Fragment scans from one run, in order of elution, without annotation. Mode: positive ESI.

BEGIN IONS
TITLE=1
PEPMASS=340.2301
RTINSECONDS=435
340.2316 999
251.0879 238
277.1059 236
207.0609 202
233.0768 177
318.2187 134
163.0340 110
161.0707 93
321.1323 91
189.0506 74
END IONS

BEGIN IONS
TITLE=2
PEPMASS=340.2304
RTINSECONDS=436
340.2312 999
251.0889 281
277.1057 261
207.0609 195
233.0771 187
318.2176 136
161.0705 105
189.0499 89
321.1316 86
227.1118 78
END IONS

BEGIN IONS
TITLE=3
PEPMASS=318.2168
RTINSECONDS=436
318.2175 999
251.0888 345
207.0619 244
277.1050 228
233.0773 225
163.0329 120
161.0708 107
296.2027 102
189.0497 99
181.0432 97
END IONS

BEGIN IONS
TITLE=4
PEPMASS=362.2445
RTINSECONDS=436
362.2448 999
251.0887 191
277.1061 186
233.0774 152
207.0611 139
340.2324 130
163.0333 88
189.0498 72
321.1356 66
183.0853 62
END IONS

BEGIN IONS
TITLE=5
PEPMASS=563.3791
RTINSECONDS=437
561.4171 999
563.3792 590
560.3718 61
560.8721 34
133.0907 16
89.0626 13
END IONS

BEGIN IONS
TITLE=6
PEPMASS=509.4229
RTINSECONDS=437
133.0908 999
89.0633 876
177.1183 455
85.1044 280
507.3477 248
274.1902 177
333.1988 146
289.1746 139
483.3064 138
475.3260 134
END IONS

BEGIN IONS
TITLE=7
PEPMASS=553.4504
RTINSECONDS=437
133.0904 999
89.0628 733
177.1184 485
85.1047 192
318.2160 180
519.3533 144
527.8411 121
340.2309 115
527.3328 110
371.2415 105
END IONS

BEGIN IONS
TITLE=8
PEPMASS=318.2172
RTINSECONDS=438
318.2182 999
251.0888 381
207.0619 309
277.1050 269
233.0781 215
163.0339 180
161.0714 163
205.0976 135
296.2041 121
227.1130 103
END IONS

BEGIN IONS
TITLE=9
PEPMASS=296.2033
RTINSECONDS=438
296.2043 999
251.0889 470
277.1054 395
233.0779 379
207.0615 378
161.0704 300
183.0849 242
163.0342 239
189.0495 212
205.1000 177
END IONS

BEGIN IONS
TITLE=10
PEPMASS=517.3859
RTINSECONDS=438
517.3903 999
133.0903 16
89.0625 15
177.1196 13
515.3698 12
494.3249 8
144.0828 8
274.1889 7
296.2046 6
251.0905 6
END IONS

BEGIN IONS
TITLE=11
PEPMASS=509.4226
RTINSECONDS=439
89.0629 999
133.0909 923
177.1187 347
85.1049 246
274.1913 188
333.2012 151
251.0884 142
296.2041 126
483.8115 120
483.3072 117
END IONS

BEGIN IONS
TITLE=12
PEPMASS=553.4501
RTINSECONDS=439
133.0904 999
89.0628 724
177.1184 339
85.1047 164
296.2042 163
318.2180 158
551.3772 127
519.3538 103
340.2300 85
71.0889 77
END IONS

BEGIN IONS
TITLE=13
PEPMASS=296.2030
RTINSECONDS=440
296.2039 999
251.0899 562
207.0614 508
233.0785 382
161.0710 302
163.0336 289
277.1058 252
183.0840 239
205.0995 219
189.0502 170
END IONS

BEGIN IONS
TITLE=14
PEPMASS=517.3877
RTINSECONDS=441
517.3897 999
515.3731 11
133.0909 10
89.0632 9
515.3424 8
296.2047 6
END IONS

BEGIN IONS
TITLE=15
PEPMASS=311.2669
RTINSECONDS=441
311.2667 999
149.0642 157
105.0393 121
217.0999 71
305.1604 51
181.0466 49
109.1043 49
173.0710 43
301.2179 40
191.0847 39
END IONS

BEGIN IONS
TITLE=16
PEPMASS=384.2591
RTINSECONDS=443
384.2600 999
251.0888 178
277.1058 150
362.2463 131
207.0619 114
233.0771 112
321.1337 62
189.0511 53
362.7461 51
161.0717 51
END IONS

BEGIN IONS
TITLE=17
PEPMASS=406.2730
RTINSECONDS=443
406.2736 999
277.1053 142
251.0885 133
384.2606 92
233.0793 85
207.0608 71
161.0717 59
252.1763 52
321.1343 48
384.7621 44
END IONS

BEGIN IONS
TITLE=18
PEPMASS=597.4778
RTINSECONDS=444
133.0904 999
89.0630 656
177.1184 406
384.2581 238
85.1045 152
362.2474 147
340.2314 131
183.2167 125
318.2187 122
384.7609 94
END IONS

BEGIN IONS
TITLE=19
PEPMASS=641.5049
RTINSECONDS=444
133.0905 999
89.0628 613
177.1186 467
337.1174 306
325.2099 298
85.1045 183
362.2449 160
340.2314 145
575.4329 140
638.4410 122
END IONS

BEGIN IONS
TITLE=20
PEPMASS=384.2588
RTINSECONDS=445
384.2589 999
277.1054 173
251.0888 157
233.0774 124
207.0614 109
362.2469 102
321.1355 67
163.0330 56
293.1536 51
365.1632 47
END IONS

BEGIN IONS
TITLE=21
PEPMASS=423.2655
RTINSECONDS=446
180.9960 999
153.0001 399
162.9850 330
199.0070 121
134.9887 117
237.0609 48
181.9993 45
274.1897 25
255.0715 17
89.0626 15
END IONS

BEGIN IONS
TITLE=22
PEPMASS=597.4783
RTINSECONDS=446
133.0904 999
89.0631 659
384.2596 415
177.1185 388
384.7596 183
85.1043 155
318.2172 129
531.4044 122
183.2171 121
362.2446 116
END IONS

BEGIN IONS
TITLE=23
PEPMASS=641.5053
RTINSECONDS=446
133.0905 999
89.0629 577
177.1184 449
325.2118 411
428.2876 304
337.1177 275
575.4334 233
355.2281 178
639.4382 157
592.3986 150
END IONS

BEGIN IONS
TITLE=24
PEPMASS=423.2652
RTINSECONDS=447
180.9959 999
152.9999 371
162.9848 326
199.0072 125
134.9886 119
181.9992 43
237.0607 42
89.0632 19
274.1893 17
154.0033 16
END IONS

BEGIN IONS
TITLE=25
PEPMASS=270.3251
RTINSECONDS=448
228.9863 999
210.9756 766
192.9648 547
270.3243 485
257.0561 416
226.9702 299
267.0401 254
174.9538 221
208.9605 185
136.9358 156
END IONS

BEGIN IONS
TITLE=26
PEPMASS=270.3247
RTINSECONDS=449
228.9857 999
210.9751 877
192.9638 709
270.3245 445
267.0395 268
174.9519 266
226.9707 258
257.0573 238
208.9597 175
239.0422 160
END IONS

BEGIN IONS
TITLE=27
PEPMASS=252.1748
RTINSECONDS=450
207.0607 999
163.0333 800
161.0709 729
145.0226 492
233.0784 465
181.0440 436
189.0514 423
126.0486 368
139.0555 343
119.0053 219
END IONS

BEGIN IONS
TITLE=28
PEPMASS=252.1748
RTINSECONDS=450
207.0616 999
161.0707 962
163.0327 802
233.0783 634
139.0564 577
181.0443 524
145.0226 462
189.0501 441
126.0491 311
119.0055 275
END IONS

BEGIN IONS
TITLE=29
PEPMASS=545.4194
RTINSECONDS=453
545.4193 999
543.4041 20
503.3444 9
487.3773 9
END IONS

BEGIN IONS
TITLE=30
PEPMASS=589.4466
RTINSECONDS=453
589.4473 999
587.4306 22
547.3702 13
409.3606 6
END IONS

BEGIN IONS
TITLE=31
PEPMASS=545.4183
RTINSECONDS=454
545.4191 999
543.4061 21
487.3757 11
503.3414 9
543.3620 5
END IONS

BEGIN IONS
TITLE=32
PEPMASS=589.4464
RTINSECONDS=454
589.4465 999
587.4302 22
547.3687 12
409.3622 6
END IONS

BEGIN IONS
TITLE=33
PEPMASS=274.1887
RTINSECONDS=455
207.0611 999
161.0702 873
274.1871 768
251.0893 717
163.0320 715
183.0838 686
233.0766 655
145.0222 455
139.0577 349
181.0445 329
END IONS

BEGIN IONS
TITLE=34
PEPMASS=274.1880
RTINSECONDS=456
207.0606 999
274.1881 929
251.0874 847
161.0700 719
183.0833 709
163.0326 626
233.0774 539
189.0483 479
139.0559 369
181.0444 366
END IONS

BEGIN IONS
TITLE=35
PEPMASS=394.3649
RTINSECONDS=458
89.0629 999
133.0902 890
195.1284 623
151.1025 254
391.7682 197
177.1208 195
85.1041 165
230.1598 122
251.0903 122
107.0745 120
END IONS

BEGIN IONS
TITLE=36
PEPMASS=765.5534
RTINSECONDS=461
765.5546 999
763.5182 9
355.2931 8
END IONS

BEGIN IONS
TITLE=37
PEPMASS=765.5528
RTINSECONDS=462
765.5536 999
763.5287 12
END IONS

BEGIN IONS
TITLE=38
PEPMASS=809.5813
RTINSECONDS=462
809.5808 999
355.2912 10
807.5536 8
497.2852 6
806.5486 5
337.1108 5
END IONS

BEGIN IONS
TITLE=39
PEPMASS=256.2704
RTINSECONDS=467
256.2706 999
88.0790 106
252.9554 36
234.9452 34
102.0957 34
END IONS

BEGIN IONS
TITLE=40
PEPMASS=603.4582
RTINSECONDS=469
603.4578 999
601.3885 30
601.4369 29
505.3653 28
561.3854 11
600.3806 9
485.3530 8
600.4230 7
506.3680 7
553.3571 6
END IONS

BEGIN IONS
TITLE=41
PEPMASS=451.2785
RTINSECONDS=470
451.2790 999
449.3331 86
395.2158 77
233.1608 60
448.3234 58
205.1625 51
229.1652 44
435.3373 40
133.0917 35
239.1570 35
END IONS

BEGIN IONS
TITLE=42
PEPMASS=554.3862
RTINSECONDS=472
554.3871 999
551.3849 42
552.3843 19
133.0891 14
551.8819 12
89.0637 6
177.1227 6
117.0939 5
327.2081 5
151.1172 5
END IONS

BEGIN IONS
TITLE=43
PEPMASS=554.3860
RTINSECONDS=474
554.3873 999
551.3923 49
552.3769 19
133.0897 19
551.8740 9
89.0637 9
517.3478 7
505.3448 7
389.2634 6
313.2031 6
END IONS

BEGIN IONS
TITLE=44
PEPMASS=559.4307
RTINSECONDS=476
559.4304 999
557.4135 68
557.3688 34
556.3981 17
557.3107 16
261.1549 11
555.8880 9
441.3289 8
411.3663 7
201.1713 6
END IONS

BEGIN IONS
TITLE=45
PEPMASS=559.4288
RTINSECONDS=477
559.4293 999
557.4134 99
556.3967 36
557.3610 31
441.3203 10
555.8990 10
262.1575 10
556.8715 10
245.0806 9
261.1547 9
END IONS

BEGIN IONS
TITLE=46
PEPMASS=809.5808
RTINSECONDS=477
809.5793 999
807.5645 18
495.2712 17
337.1109 14
806.5688 14
449.3152 9
465.3416 7
133.0876 7
805.5734 7
383.3250 6
END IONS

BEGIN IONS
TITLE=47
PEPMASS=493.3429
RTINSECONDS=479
493.3415 999
491.3469 380
449.3148 214
450.3190 136
439.2031 123
133.0897 51
451.3130 41
477.3485 37
211.0995 33
441.2258 33
END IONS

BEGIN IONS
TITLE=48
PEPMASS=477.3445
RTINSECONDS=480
477.3450 999
307.1155 237
251.0518 216
363.1809 184
475.3198 74
364.1847 53
308.1221 48
252.0557 35
474.3366 25
423.2009 18
END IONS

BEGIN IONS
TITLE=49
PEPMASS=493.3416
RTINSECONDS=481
493.3411 999
491.3447 436
449.3116 137
439.2034 110
449.3485 85
450.3182 68
89.0632 47
383.1386 27
363.1803 23
211.1001 23
END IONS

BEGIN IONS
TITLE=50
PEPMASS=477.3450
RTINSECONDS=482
477.3444 999
307.1170 223
363.1811 202
251.0530 199
475.3414 83
474.3403 30
364.1830 28
308.1219 24
252.0521 16
417.3118 12
END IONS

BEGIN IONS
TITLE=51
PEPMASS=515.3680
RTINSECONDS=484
515.3688 999
477.3462 259
513.3713 94
513.3334 63
478.3476 55
512.4008 41
457.3667 22
477.2978 22
449.3070 16
397.2815 12
END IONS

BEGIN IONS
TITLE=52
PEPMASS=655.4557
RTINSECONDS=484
655.4555 999
653.4534 133
589.4452 70
652.4245 68
338.1152 46
337.1155 37
653.9554 25
652.9263 23
339.1179 21
590.4443 18
END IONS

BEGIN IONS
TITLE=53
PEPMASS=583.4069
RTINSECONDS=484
583.4076 999
89.0620 43
133.0895 42
581.3978 33
177.1164 27
580.4009 22
559.3411 18
560.3392 10
567.4465 10
558.0250 9
END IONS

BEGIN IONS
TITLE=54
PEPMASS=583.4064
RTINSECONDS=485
583.4075 999
580.3939 14
581.4008 14
133.0900 13
581.3640 12
580.9012 11
89.0622 9
581.8911 8
177.1155 8
558.0284 8
END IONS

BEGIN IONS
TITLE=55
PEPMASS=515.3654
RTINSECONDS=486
515.3722 999
513.3817 173
513.3356 92
512.3976 48
477.3482 45
512.3664 23
363.1789 22
494.3391 22
479.3420 20
307.1111 19
END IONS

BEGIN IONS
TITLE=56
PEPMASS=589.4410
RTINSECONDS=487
589.4401 999
587.4149 163
317.1816 82
586.4495 53
586.4039 36
587.9004 31
519.2777 29
411.3698 24
337.1185 23
318.1830 21
END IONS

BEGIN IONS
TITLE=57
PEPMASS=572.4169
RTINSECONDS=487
569.4103 999
570.4183 460
117.0933 243
389.2602 234
175.1365 195
505.3447 166
563.3891 160
447.3011 147
313.2085 145
506.3521 123
END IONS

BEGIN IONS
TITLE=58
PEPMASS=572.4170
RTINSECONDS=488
569.4144 999
570.4179 365
117.0948 189
447.2969 175
505.3465 171
389.2623 136
572.4250 132
175.1351 107
563.3799 90
233.1802 65
END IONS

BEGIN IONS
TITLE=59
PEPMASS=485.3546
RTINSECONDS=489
485.3561 999
483.3712 163
471.3553 35
121.1028 32
149.1368 29
482.2950 26
482.3569 26
119.0900 23
END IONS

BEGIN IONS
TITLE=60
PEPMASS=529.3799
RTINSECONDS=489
529.3833 999
527.4029 177
527.3570 125
233.1183 107
321.2516 79
526.3804 42
119.0883 32
235.1377 31
87.0468 30
323.2664 27
END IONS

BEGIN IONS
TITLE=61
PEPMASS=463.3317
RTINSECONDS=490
463.3291 999
461.3349 658
460.3670 53
159.1231 31
401.3629 25
383.3311 25
END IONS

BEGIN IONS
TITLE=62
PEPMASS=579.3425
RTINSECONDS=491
263.0008 999
180.9938 472
235.0057 318
244.9895 161
319.0651 137
237.0584 88
219.0104 83
216.9940 79
199.0046 74
264.0034 70
END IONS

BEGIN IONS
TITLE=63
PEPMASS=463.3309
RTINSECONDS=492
463.3308 999
461.3355 349
199.0297 41
135.1208 36
460.3279 27
261.1524 26
397.3199 26
145.1037 23
461.2562 23
END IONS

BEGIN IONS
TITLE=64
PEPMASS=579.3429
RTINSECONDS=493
263.0011 999
180.9943 485
235.0052 301
244.9896 180
319.0657 123
216.9942 86
264.0043 82
237.0579 76
152.9986 73
219.0108 70
END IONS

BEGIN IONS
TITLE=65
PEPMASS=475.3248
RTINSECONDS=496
307.1159 999
363.1819 967
251.0525 636
473.3421 574
472.3772 524
364.1876 357
362.2635 202
419.2442 186
135.0852 154
END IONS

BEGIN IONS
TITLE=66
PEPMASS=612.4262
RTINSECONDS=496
612.4287 999
609.4263 129
609.9260 67
610.4263 63
609.3635 41
317.1804 36
609.8591 19
610.9227 14
315.1675 12
117.0910 11
END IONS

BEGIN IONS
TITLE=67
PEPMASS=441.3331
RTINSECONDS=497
439.3432 999
189.1706 695
121.1041 650
109.1037 543
95.0883 440
187.1513 394
175.1527 365
137.1370 346
173.1353 327
371.1753 304
END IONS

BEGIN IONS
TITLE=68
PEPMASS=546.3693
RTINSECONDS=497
546.3679 999
543.3996 146
544.4043 75
544.3482 73
279.1254 46
337.1075 35
477.3358 33
142.0903 32
267.1673 31
154.0920 30
END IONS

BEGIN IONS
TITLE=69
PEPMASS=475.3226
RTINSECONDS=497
363.1805 999
307.1149 842
472.3799 647
251.0526 592
473.3587 480
472.3386 441
473.3022 283
364.1811 235
423.2084 211
252.0572 140
END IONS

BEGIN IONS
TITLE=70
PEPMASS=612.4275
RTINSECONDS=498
612.4277 999
609.4252 55
610.4294 32
317.1805 21
609.9178 21
609.3723 21
609.8635 15
269.1420 12
561.2642 11
315.1054 10
END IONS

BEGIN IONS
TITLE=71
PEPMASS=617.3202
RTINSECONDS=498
617.3206 999
540.0176 707
614.4424 517
615.4459 352
315.1035 330
613.9305 300
269.1409 245
477.9967 236
558.0251 231
259.0392 158
END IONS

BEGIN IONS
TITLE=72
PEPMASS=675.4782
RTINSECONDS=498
675.4790 999
673.4952 264
672.4586 170
365.1436 82
337.1125 59
672.9485 59
349.1880 32
673.9431 27
671.9535 18
END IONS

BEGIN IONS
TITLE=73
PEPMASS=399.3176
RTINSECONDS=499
399.3172 999
397.3021 273
156.1421 83
210.0934 49
END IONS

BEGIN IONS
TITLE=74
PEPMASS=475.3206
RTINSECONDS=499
363.1797 999
307.1152 995
251.0523 919
472.3586 482
473.3258 371
473.2898 281
364.1864 182
135.1207 148
308.1236 140
133.1034 133
END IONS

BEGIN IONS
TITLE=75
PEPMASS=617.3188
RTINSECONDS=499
617.3183 999
540.0177 519
315.1032 389
615.4495 315
614.4412 307
613.9315 281
269.1417 245
389.1786 208
558.0304 180
259.0385 178
END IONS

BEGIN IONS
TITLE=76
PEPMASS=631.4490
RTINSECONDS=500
631.4518 999
629.4722 239
628.4299 35
305.1639 25
333.1746 24
335.2317 24
505.3049 15
628.3675 14
589.3475 12
143.0361 11
END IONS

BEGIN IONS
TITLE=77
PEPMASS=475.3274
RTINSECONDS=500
475.3302 999
251.0486 187
307.1145 185
472.3802 161
363.1799 135
473.3759 117
473.3353 102
413.3548 52
364.1806 49
415.3533 39
END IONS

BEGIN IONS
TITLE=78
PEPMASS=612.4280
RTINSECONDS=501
612.4278 999
609.4182 21
269.1405 13
609.9207 13
317.1792 12
610.4229 11
315.1058 11
609.3513 11
283.2706 7
610.3798 6
END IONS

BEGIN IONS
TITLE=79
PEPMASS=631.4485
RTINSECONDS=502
631.4517 999
629.4683 158
628.4291 88
629.4230 79
628.9252 46
505.2975 19
319.2351 18
589.3599 14
629.9270 11
359.2326 9
END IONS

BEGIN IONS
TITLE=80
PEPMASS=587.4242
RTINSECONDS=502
587.4240 999
585.4447 141
584.4398 31
535.3069 29
411.3720 23
317.1800 14
558.0204 13
521.3291 12
519.2747 11
261.1503 11
END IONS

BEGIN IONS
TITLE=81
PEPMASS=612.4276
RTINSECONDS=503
612.4282 999
609.4234 26
609.3570 16
317.1787 12
609.9213 10
315.1056 10
609.8605 10
610.4272 9
389.2592 8
269.1370 7
END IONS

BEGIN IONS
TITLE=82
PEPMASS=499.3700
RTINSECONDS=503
499.3712 999
497.3921 106
497.2922 42
455.3570 23
483.3501 19
496.3478 15
226.9567 13
158.9686 11
497.8327 10
END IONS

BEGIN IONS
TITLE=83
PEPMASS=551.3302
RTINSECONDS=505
551.3304 999
477.2565 105
449.2582 72
549.3160 71
549.3836 57
451.2739 41
495.2646 38
478.2596 31
548.3775 19
450.2599 18
END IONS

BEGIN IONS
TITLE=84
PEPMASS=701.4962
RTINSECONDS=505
701.4957 999
699.4816 15
698.4884 8
311.2953 5
698.4189 5
END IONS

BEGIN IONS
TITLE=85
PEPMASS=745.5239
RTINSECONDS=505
745.5232 999
743.5206 24
310.2889 8
311.2893 7
742.5114 7
743.4241 7
743.9136 6
END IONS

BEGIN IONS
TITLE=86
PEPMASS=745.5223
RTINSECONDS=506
745.5231 999
743.5042 14
742.5189 7
END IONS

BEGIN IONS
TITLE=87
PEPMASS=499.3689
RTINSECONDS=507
499.3697 999
497.3864 126
497.3393 55
496.3564 28
497.2747 22
461.3091 15
322.8738 14
226.9546 13
158.9684 13
END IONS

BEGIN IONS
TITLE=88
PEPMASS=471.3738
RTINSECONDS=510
471.3754 999
469.3667 132
307.1190 20
455.3664 19
END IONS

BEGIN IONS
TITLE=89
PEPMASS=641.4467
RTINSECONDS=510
641.4493 999
639.4492 34
305.1635 29
639.4078 28
638.4250 23
638.4682 18
638.9357 18
325.2007 13
337.1062 11
639.9399 10
END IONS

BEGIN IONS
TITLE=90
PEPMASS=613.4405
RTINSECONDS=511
613.4406 999
611.4190 145
611.9199 80
317.1786 23
318.1818 5
610.4205 5
END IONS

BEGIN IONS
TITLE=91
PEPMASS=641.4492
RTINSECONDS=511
641.4493 999
639.4357 33
638.4351 18
305.1668 17
638.9303 14
638.3799 8
117.0928 8
325.2045 8
639.9346 7
637.9094 6
END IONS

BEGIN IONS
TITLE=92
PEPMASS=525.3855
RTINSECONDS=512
525.3878 999
523.3730 404
211.0981 55
522.3643 42
313.2747 26
267.1274 16
203.1822 12
522.3193 10
522.6077 9
257.2546 9
END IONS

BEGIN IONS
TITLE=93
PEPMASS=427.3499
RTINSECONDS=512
427.3475 999
424.4971 251
425.5012 145
90.9778 96
342.8476 90
145.1043 54
95.0870 53
END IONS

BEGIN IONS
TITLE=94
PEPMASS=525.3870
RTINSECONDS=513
525.3865 999
523.3708 241
211.0961 26
313.2799 24
522.3594 17
203.1835 10
121.1036 6
243.1233 6
523.2407 6
END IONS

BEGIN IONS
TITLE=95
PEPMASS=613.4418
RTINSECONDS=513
613.4410 999
611.4209 258
611.9254 160
317.1779 115
610.4188 52
545.3524 28
610.3575 25
427.3591 22
561.3724 21
318.1803 19
END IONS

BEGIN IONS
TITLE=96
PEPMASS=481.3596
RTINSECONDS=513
481.3592 999
478.3481 72
479.3577 47
479.3195 38
125.0987 24
240.9249 23
97.1004 18
478.3074 17
END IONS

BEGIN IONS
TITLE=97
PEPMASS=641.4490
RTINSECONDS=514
641.4488 999
639.4407 10
638.4290 7
175.1368 6
305.1650 5
117.0925 5
447.3026 5
END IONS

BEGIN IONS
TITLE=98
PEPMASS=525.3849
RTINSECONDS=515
525.3859 999
523.3708 920
522.3546 102
211.0972 35
267.1273 26
522.6059 23
313.2806 22
217.1622 17
161.1412 16
523.6125 14
END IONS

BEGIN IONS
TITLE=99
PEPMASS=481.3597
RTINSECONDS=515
481.3598 999
479.3469 91
478.3372 51
189.1184 42
125.0990 34
479.3096 27
END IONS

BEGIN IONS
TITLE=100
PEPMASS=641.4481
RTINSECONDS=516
641.4489 999
639.4511 12
638.4409 11
305.1601 10
117.0949 5
END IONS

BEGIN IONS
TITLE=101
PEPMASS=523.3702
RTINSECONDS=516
523.3699 999
521.3565 616
520.3797 37
322.8746 27
483.3533 26
209.0871 21
END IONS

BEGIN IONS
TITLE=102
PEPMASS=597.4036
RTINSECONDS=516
597.4027 999
595.4121 70
574.4003 57
574.8993 52
261.1357 52
594.4081 46
575.4046 22
594.8917 15
END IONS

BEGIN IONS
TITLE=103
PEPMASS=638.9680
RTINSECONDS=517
637.4663 999
635.4516 788
636.4426 617
117.0937 479
447.2990 444
505.3409 444
305.1616 426
331.2123 388
389.2600 343
175.1380 318
END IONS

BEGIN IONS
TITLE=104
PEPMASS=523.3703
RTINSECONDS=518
523.3699 999
521.3553 383
485.3680 104
520.3856 59
479.3463 53
503.3567 45
520.3411 43
END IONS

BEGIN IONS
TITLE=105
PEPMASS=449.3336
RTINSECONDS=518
449.3320 999
447.3129 121
446.3180 81
362.2601 44
363.2669 42
123.1201 38
136.1238 38
END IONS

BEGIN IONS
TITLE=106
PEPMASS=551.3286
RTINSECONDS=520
551.3307 999
549.3840 442
249.1505 174
548.3884 146
217.1052 100
477.2537 98
549.3140 96
485.3680 87
451.2735 61
441.3215 60
END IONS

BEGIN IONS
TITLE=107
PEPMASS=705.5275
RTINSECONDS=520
705.5264 999
184.0771 530
703.4673 128
702.5096 55
226.9559 32
365.1425 32
542.4551 24
670.4556 19
185.0797 17
366.1513 16
END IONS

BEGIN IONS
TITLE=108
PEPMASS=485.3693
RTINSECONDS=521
485.3687 999
483.3701 135
445.3180 60
331.2162 59
300.8955 58
427.2420 54
END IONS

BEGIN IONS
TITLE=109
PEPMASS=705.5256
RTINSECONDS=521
705.5245 999
184.0770 345
703.5039 77
703.4726 75
702.5351 40
185.0783 34
365.1416 28
702.4821 28
542.4555 25
670.4637 22
END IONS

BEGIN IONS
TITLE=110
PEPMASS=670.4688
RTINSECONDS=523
670.4693 999
667.5254 86
667.4775 52
667.3948 42
668.5206 36
668.4618 30
668.4124 14
667.9124 13
667.9505 12
641.4425 11
END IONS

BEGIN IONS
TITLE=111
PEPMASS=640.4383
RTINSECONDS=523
640.4400 999
637.4354 66
638.4357 56
637.5260 37
305.1651 34
325.2042 33
317.1814 26
133.0894 22
638.5344 22
638.3627 21
END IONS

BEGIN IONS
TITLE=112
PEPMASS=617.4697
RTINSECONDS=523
617.4720 999
540.0150 259
615.4376 111
477.9938 90
317.1774 81
558.0275 61
476.0048 49
393.9773 47
415.9825 34
455.9962 32
END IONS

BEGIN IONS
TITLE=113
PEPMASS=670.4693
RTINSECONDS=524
670.4697 999
667.5233 33
667.4537 21
668.5225 12
668.4611 11
668.4116 9
175.1389 8
668.9557 7
447.2968 6
667.8975 5
END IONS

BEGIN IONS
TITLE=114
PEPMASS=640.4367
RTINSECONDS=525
640.4400 999
637.4540 148
638.4323 145
637.5103 91
638.5036 56
638.9238 54
325.2047 46
638.5514 43
305.1685 42
390.8589 38
END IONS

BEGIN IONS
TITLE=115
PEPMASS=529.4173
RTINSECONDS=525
529.4182 999
527.3994 35
527.3431 22
END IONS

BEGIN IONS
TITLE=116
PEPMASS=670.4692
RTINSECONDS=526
670.4695 999
667.3949 11
667.4650 10
667.5184 9
117.0930 9
447.3031 8
668.4705 6
668.5268 6
175.1348 5
END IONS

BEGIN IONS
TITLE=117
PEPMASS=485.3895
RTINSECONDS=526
485.3906 999
483.3625 37
445.3162 11
158.9640 10
END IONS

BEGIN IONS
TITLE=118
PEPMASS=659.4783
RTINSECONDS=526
657.5012 999
659.4699 368
447.3019 344
117.0935 321
621.4282 277
505.3435 272
175.1350 261
563.3871 254
389.2583 194
626.4213 166
END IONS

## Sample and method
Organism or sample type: Homo sapiens
Acquired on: impact
Sample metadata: method: C18 reverse phase, positive ESI, Bruker Maxis Impact; material: feces; extract: methanol-water (1:1); clinical group: healthy
Title: SEED Grants - - Fecal
Accession: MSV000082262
